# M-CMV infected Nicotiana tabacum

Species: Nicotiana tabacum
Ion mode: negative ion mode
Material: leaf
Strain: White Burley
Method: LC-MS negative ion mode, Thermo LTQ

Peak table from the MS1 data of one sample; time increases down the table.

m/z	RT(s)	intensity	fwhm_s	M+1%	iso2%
92.3	198	1.2e4	9	-	-
521.1	199	8.5e3	2	33	-
837.4	200	6.7e3	2	44	19
821.3	202	1.5e4	2	42	10
417.3	203	1.2e4	2	25	12
449.3	208	2.9e4	2	20	8
837.3	208	6.9e3	2	45	20
454.9	209	1.9e4	2	20	10
411.0	209	1.1e4	2	24	-
454.7	209	8.3e3	3	47	-
519.1	210	7.3e3	2	27	22
625.2	211	1.1e4	2	40	9
647.2	212	6.0e3	2	38	14
299.2	213	5.0e4	2	19	4
169.1	216	7.1e3	2	-	-
431.3	216	5.7e3	1	-	-
239.1	217	5.6e3	2	18	-
92.3	219	1.1e4	7	-	-
431.3	219	1.7e4	2	22	7
228.2	219	8.8e3	2	-	-
321.1	219	7.4e3	2	13	-
821.3	220	3.2e5	2	43	11
843.2	220	1.1e4	2	53	20
698.4	220	6.6e3	3	44	16
481.2	223	1.5e4	2	26	-
463.2	224	1.4e4	2	25	6
341.2	225	8.9e3	2	27	-
803.4	226	5.7e3	2	46	-
517.2	227	1.6e4	3	25	7
938.2	227	7.2e3	2	54	22
415.3	228	5.9e3	2	24	-
821.2	229	8.4e3	2	40	-
325.2	230	1.3e4	2	22	11
401.3	230	1.1e4	2	33	6
341.2	230	9.0e3	2	21	-
857.3	230	6.9e3	2	50	13
835.4	230	2.0e5	2	45	14
92.2	231	1.0e4	10	-	-
369.1	232	1.5e4	2	22	9
805.3	234	1.1e4	2	46	14
481.2	237	9.5e3	4	28	11
357.3	238	6.5e3	2	17	15
819.3	240	2.3e4	2	41	15
371.3	242	1.1e4	2	-	-
242.2	244	2.3e4	3	-	-
243.2	245	9.7e3	2	18	-
158.1	250	2.3e6	2	8	1
805.4	250	1.8e5	3	46	13
317.1	250	6.6e3	2	-	-
92.9	250	4.1e4	105	-	-
204.1	250	5.8e3	2	-	-
327.2	251	8.0e5	2	19	3
655.0	251	2.9e4	1	-	-
155.3	251	1.3e4	2	-	-
349.2	251	9.9e3	2	18	-
363.0	251	8.5e3	2	-	-
156.3	251	4.9e4	3	-	-
803.4	253	1.1e4	5	-	-
92.4	253	1.0e4	12	-	-
321.2	255	6.4e3	2	26	-
327.3	257	2.5e4	3	19	-
173.1	257	6.6e3	2	-	-
821.4	257	5.7e3	2	47	17
835.4	257	1.4e4	2	49	11
329.3	257	9.6e3	2	-	-
618.5	258	6.5e3	2	37	12
659.2	264	6.6e3	1	-	-
329.3	265	4.0e5	2	20	3
351.3	265	7.9e3	2	16	-
658.6	265	6.7e3	2	-	-
803.4	266	9.0e3	2	51	18
329.3	268	3.3e4	2	20	-
353.2	268	2.0e4	2	25	6
456.4	271	1.3e4	2	26	4
311.2	272	2.4e4	2	20	-
329.3	274	1.3e4	2	23	-
325.2	274	7.9e3	2	26	-
309.1	281	1.3e4	2	-	-
453.3	282	6.0e3	3	22	-
209.1	283	6.1e3	2	15	-
715.1	285	1.8e4	2	37	12
187.1	285	5.9e3	2	-	-
293.2	286	2.7e5	2	16	3
586.9	286	1.2e4	2	-	-
377.0	286	1.2e4	2	22	-
305.1	287	5.6e3	2	-	-
447.3	290	6.7e3	2	30	14
311.3	291	6.1e3	2	-	-
197.1	293	3.8e4	2	16	-
483.2	293	1.3e4	2	29	9
482.5	293	5.5e3	3	-	-
309.3	294	4.3e4	2	-	-
423.3	294	6.6e3	2	29	-
325.3	294	1.0e4	2	23	-
667.5	295	7.1e3	2	40	12
309.2	296	4.8e4	4	17	-
106.4	296	8.5e3	2	-	-
307.3	296	6.6e3	2	-	-
291.3	297	1.6e4	1	-	-
277.2	297	7.2e3	2	25	-
437.3	298	9.9e3	2	25	-
263.2	298	7.6e3	2	-	-
265.2	299	1.3e4	2	20	-
190.2	300	9.0e5	2	10	1
226.2	300	9.9e3	2	-	-
189.3	300	1.5e5	1	-	-
291.2	300	3.6e4	2	18	-
311.3	300	3.2e4	6	20	-
188.3	300	2.2e4	2	-	-
307.2	300	5.8e3	2	-	-
323.3	300	1.2e4	2	23	-
171.2	301	1.3e4	2	-	-
309.3	302	1.9e4	3	-	-
505.5	302	1.7e4	2	30	9
337.2	302	4.2e4	2	20	8
380.6	302	1.6e4	2	-	-
292.1	302	1.6e4	3	-	-
250.3	303	8.5e3	2	-	-
365.4	303	1.1e4	1	32	-
277.2	304	1.1e4	2	22	-
483.2	305	1.2e4	2	18	-
593.1	305	6.3e3	2	24	-
447.3	306	2.4e4	2	-	-
437.3	306	7.3e3	2	29	-
267.2	306	6.9e3	2	26	-
791.5	306	6.0e3	3	40	18
365.3	307	2.4e4	3	26	9
292.6	308	2.3e4	3	-	-
194.1	308	1.0e4	2	-	-
293.2	308	2.0e5	2	19	3
291.4	308	6.6e4	2	-	-
315.3	309	1.5e4	2	23	-
313.3	309	1.1e4	2	22	-
619.1	309	6.0e3	4	-	-
277.3	309	9.8e3	2	-	-
699.2	309	6.6e3	2	40	-
607.1	310	2.5e4	3	32	7
185.1	310	1.7e4	56	-	-
365.2	311	6.9e3	6	-	-
315.4	311	1.3e4	2	26	-
381.3	311	9.3e3	2	-	-
321.3	312	5.3e4	1	21	10
635.1	312	2.1e4	2	38	7
263.3	312	1.5e4	2	-	-
295.3	313	7.6e4	2	19	-
293.3	313	3.9e4	3	21	-
413.0	313	1.5e4	1	-	-
579.1	313	8.9e3	1	-	-
775.5	313	6.9e3	2	-	-
395.4	313	6.6e3	2	41	-
193.2	313	6.6e3	2	-	-
634.1	313	5.7e3	7	-	-
633.1	313	2.3e4	3	39	-
383.3	313	9.3e3	2	34	-
277.3	313	7.2e3	2	30	-
649.0	313	6.8e3	3	27	16
319.2	314	1.6e4	2	26	-
859.2	314	2.7e4	3	-	-
593.2	314	1.6e4	3	-	-
743.6	314	8.3e3	12	-	-
621.1	315	2.5e5	2	29	7
222.4	315	9.0e3	2	-	-
551.2	315	6.1e3	2	-	-
95.0	315	6.7e3	46	-	-
199.2	316	1.1e5	2	14	2
111.9	316	4.1e4	229	-	-
179.0	316	3.5e4	143	-	-
699.2	316	1.6e4	1	31	11
315.3	316	1.6e4	2	26	-
337.2	316	7.5e3	2	-	-
323.3	316	5.6e3	4	33	-
385.3	317	9.9e3	2	25	-
662.9	317	1.6e4	3	68	23
741.5	317	1.3e4	11	59	-
307.3	317	1.1e4	2	27	-
277.3	318	7.1e4	2	16	6
593.1	318	2.7e4	2	36	-
579.1	318	1.8e4	1	21	-
339.2	318	1.4e4	3	-	-
338.3	318	5.6e3	2	-	-
663.2	318	3.2e4	2	35	12
249.3	318	2.8e4	1	29	-
928.7	318	5.8e3	3	-	-
233.2	318	5.7e3	2	16	-
265.2	318	2.0e5	2	15	7
297.3	318	7.7e4	3	21	-
900.9	318	5.7e4	2	42	9
321.3	318	3.3e4	2	24	-
299.4	318	3.0e4	2	16	-
329.2	318	9.8e3	3	-	-
328.0	318	9.2e3	2	-	-
106.2	318	7.7e3	9	-	-
671.3	318	7.1e3	2	47	-
360.1	318	5.6e3	2	-	-
635.1	319	7.3e5	2	28	7
551.2	319	1.5e4	2	25	8
902.4	319	1.3e4	4	-	-
291.3	319	8.6e3	4	28	-
833.4	319	8.3e3	6	32	23
657.2	319	6.4e3	2	37	-
